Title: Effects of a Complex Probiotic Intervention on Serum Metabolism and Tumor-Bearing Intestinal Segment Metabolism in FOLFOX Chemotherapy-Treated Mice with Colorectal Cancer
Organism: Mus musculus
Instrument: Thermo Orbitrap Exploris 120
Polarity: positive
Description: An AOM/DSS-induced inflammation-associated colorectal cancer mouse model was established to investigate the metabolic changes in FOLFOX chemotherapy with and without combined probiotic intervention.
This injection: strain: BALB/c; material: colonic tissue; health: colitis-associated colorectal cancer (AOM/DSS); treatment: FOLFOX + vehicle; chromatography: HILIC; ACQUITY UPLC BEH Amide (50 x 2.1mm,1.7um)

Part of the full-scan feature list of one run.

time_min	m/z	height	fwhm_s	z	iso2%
4.25	140.002	4.9e5	26	-	-
4.25	539.294	4.2e5	4	2	-
4.25	315.172	2.9e5	8	-	-
4.26	299.085	1.4e6	3	-	-
4.26	346.208	1.2e6	8	1	-
4.26	263.087	1.2e6	5	1	-
4.26	245.077	7.7e5	3	-	-
4.26	374.156	7.3e5	3	-	-
4.26	484.117	7.2e5	3	-	-
4.26	72.081	6.6e5	23	-	-
4.26	397.256	6.3e5	6	1	-
4.26	315.059	6.1e5	3	-	-
4.26	390.210	5.1e5	9	-	-
4.26	432.222	4.4e5	3	-	-
4.26	503.258	4.0e5	3	-	-
4.26	445.158	3.3e5	4	-	-
4.26	653.112	3.0e5	3	-	-
4.26	418.229	2.8e5	3	-	-
4.26	474.268	2.5e5	3	-	-
4.26	227.150	2.4e5	4	-	-
4.27	314.121	6.3e5	6	-	-
4.27	249.072	6.2e5	4	-	-
4.27	89.107	5.4e5	20	-	-
4.27	305.001	4.8e5	13	-	-
4.27	140.093	4.8e5	8	-	-
4.27	136.589	3.3e5	6	-	-
4.27	319.161	3.2e5	4	-	-
4.29	428.037	3.1e6	4	1	-
4.29	262.140	7.7e5	8	-	-
4.29	450.019	7.2e5	4	-	-
4.29	246.181	5.9e5	6	-	-
4.29	690.354	5.2e5	4	1	-
4.29	334.125	3.3e5	3	-	-
4.29	345.680	3.1e5	3	-	-
4.30	223.075	4.7e5	15	-	-
4.30	487.255	4.7e5	3	2	-
4.30	347.193	4.3e5	3	-	-
4.30	340.081	3.4e5	3	-	-
4.31	324.059	1.9e6	5	1	-
4.31	346.041	6.1e5	5	-	-
4.31	200.953	4.2e5	4	-	-
4.31	480.280	3.7e5	3	-	-
4.31	191.139	2.8e5	21	-	-
4.32	997.511	5.0e5	2	-	-
4.32	404.212	2.5e5	3	-	-
4.33	574.809	1.2e6	4	2	-
4.33	219.005	6.5e5	5	-	-
4.33	332.193	5.5e5	6	-	-
4.33	313.029	5.3e5	5	-	-
4.33	636.284	4.0e5	3	-	-
4.33	208.118	3.5e5	53	-	-
4.33	273.037	3.4e5	6	-	-
4.33	346.183	3.0e5	6	-	-
4.33	346.055	2.6e5	6	-	-
4.33	318.177	2.5e5	9	-	-
4.33	365.204	2.4e5	6	2	-
4.34	122.081	9.6e5	32	-	-
4.34	539.290	5.7e5	4	2	-
4.34	530.773	5.6e5	3	2	-
4.34	785.890	3.1e5	3	2	-
4.34	405.174	3.0e5	3	-	-
4.34	264.144	2.9e5	5	-	-
4.34	874.774	2.8e5	3	-	-
4.36	364.065	1.7e6	5	1	-
4.36	362.203	6.8e5	3	-	-
4.36	388.219	6.7e5	4	-	-
4.36	147.113	5.1e5	21	-	-
4.36	313.112	4.5e5	3	-	-
4.36	386.047	4.4e5	5	-	-
4.36	532.284	3.2e5	4	-	-
4.36	447.232	2.7e5	5	-	-
4.37	261.156	2.1e6	3	1	-
4.37	376.194	5.1e5	11	1	-
4.37	612.128	4.2e5	3	-	-
4.37	445.158	3.6e5	5	-	-
4.37	454.277	2.9e5	6	-	-
4.37	460.721	2.7e5	4	-	-
4.37	419.189	2.6e5	3	-	-
4.37	665.355	2.4e5	4	2	-
4.38	262.176	1.9e6	4	1	-
4.38	756.870	5.8e5	3	2	-
4.38	433.204	5.7e5	3	-	-
4.38	745.878	2.8e5	3	2	-
4.39	449.077	1.1e6	4	1	-
4.39	457.252	4.4e5	5	1	-
4.39	727.027	2.5e5	3	3	-
4.40	223.082	2.1e6	8	1	-
4.40	399.145	1.4e6	4	1	-
4.40	771.875	4.6e5	3	2	-
4.40	690.597	3.9e5	3	-	-
4.40	488.258	3.7e5	4	-	-
4.40	465.051	3.2e5	4	-	-
4.40	690.848	3.0e5	3	-	-
4.40	769.397	3.0e5	3	2	-
4.40	760.884	2.7e5	3	-	-
4.40	390.198	2.6e5	4	-	-
4.41	170.058	7.0e5	9	-	-
4.41	88.076	4.5e5	7	-	-
4.41	845.400	4.1e5	2	-	-
4.41	541.298	3.8e5	4	1	-
4.41	320.975	3.1e5	13	-	-
4.41	205.118	2.9e5	6	-	-
4.41	142.948	2.8e5	6	-	-
4.42	271.152	2.7e6	4	2	-
4.42	283.019	2.3e6	4	1	-
4.42	149.128	1.5e6	4	-	-
4.42	261.037	1.1e6	8	-	-
4.42	243.026	8.8e5	9	-	-
4.42	278.063	8.1e5	4	-	-
4.42	225.016	7.0e5	4	-	-
4.42	521.067	5.2e5	4	-	-
4.42	298.993	5.1e5	5	-	-
4.42	402.979	3.6e5	4	-	-
4.42	543.049	3.4e5	3	-	-
4.42	127.039	3.2e5	4	-	-
4.42	207.005	3.1e5	5	-	-
4.44	718.379	6.2e5	3	3	-
4.44	419.225	6.2e5	4	1	9
4.44	489.231	6.2e5	4	2	-
4.44	664.172	5.1e5	4	1	-
4.44	248.078	3.2e5	6	-	-
4.45	518.269	2.6e5	4	-	-
4.46	293.098	1.5e6	11	1	-
4.46	235.071	1.3e6	5	1	-
4.46	266.160	1.1e6	6	1	-
4.46	424.038	3.5e5	6	-	-
4.46	814.413	2.6e5	3	-	-
4.46	346.690	2.5e5	6	2	-
4.47	584.133	1.2e6	3	1	-
4.47	235.092	9.9e5	27	-	-
4.47	402.056	9.9e5	6	1	-
4.47	314.668	4.9e5	3	2	-
4.47	291.659	2.5e5	4	-	-
4.48	233.149	1.8e6	3	1	-
4.48	244.165	1.7e6	8	1	-
4.48	433.215	3.2e5	5	-	-
4.48	276.168	3.1e5	6	2	-
4.48	426.246	3.0e5	8	1	-
4.48	543.075	2.6e5	6	-	-
4.49	517.742	3.4e5	4	2	-
4.49	287.189	3.3e5	3	-	-
4.49	424.102	2.7e5	3	-	-
4.51	338.076	2.0e6	4	1	-
4.51	305.027	1.5e6	5	1	-
4.51	220.003	6.3e5	7	-	-
4.51	179.982	3.6e5	8	-	-
4.51	301.187	2.8e5	8	-	-
4.52	302.164	1.7e6	3	2	-
4.52	424.064	1.5e6	5	1	-
4.52	164.008	1.5e6	8	-	-
4.52	406.146	7.2e5	3	-	-
4.52	565.937	5.7e5	2	3	-
4.52	446.047	4.6e5	5	-	-
4.52	498.254	4.5e5	4	2	-
4.52	304.161	4.0e5	5	-	-
4.52	565.084	3.7e5	5	-	-
4.52	488.257	3.7e5	5	-	-
4.52	299.970	2.7e5	10	-	-
4.52	422.978	2.5e5	6	-	-
4.54	605.310	2.2e6	4	2	-
4.54	350.067	1.2e6	6	1	-
4.54	708.256	3.3e5	4	1	-
4.54	1018.977	3.2e5	3	-	-
4.54	387.089	3.1e5	10	-	-
4.54	730.238	2.8e5	3	-	-
4.54	1019.404	2.8e5	4	-	-
4.54	725.283	2.6e5	3	-	-
4.55	464.081	1.2e6	3	-	-
4.55	556.138	9.5e5	3	1	-
4.55	478.920	8.0e5	3	3	-
4.55	840.913	3.8e5	3	2	-
4.55	1019.119	2.8e5	5	-	-
4.55	1019.263	2.7e5	3	-	-
4.55	389.105	2.5e5	10	-	-
4.56	754.179	1.0e6	3	1	-
4.56	307.083	7.7e5	3	-	-
4.56	669.079	5.9e5	5	1	51
4.56	988.031	3.4e5	3	-	-
4.57	635.141	1.2e6	5	1	12
4.57	681.048	9.0e5	3	3	-
4.57	763.907	7.1e5	3	2	-
4.57	509.607	5.5e5	3	3	-
4.57	651.115	3.4e5	4	-	-
4.58	457.258	8.9e5	3	2	-
4.58	694.715	6.2e5	3	3	-
4.58	601.335	4.6e5	7	1	-
4.58	433.562	4.4e5	3	3	-
4.60	671.044	1.3e6	3	3	-
4.60	973.514	1.2e6	3	2	-
4.60	633.693	8.6e5	2	3	-
4.60	463.922	7.6e5	3	-	-
4.60	1079.472	5.9e5	3	3	-
4.60	315.700	5.1e5	3	-	-
4.60	796.225	3.4e5	5	-	-
4.61	754.660	1.8e6	2	-	-
4.61	754.409	1.0e6	3	-	-
4.61	325.092	8.5e5	6	-	-
4.61	637.311	7.4e5	3	3	-
4.61	1046.031	2.5e5	3	-	-
4.62	929.487	1.8e6	3	2	-
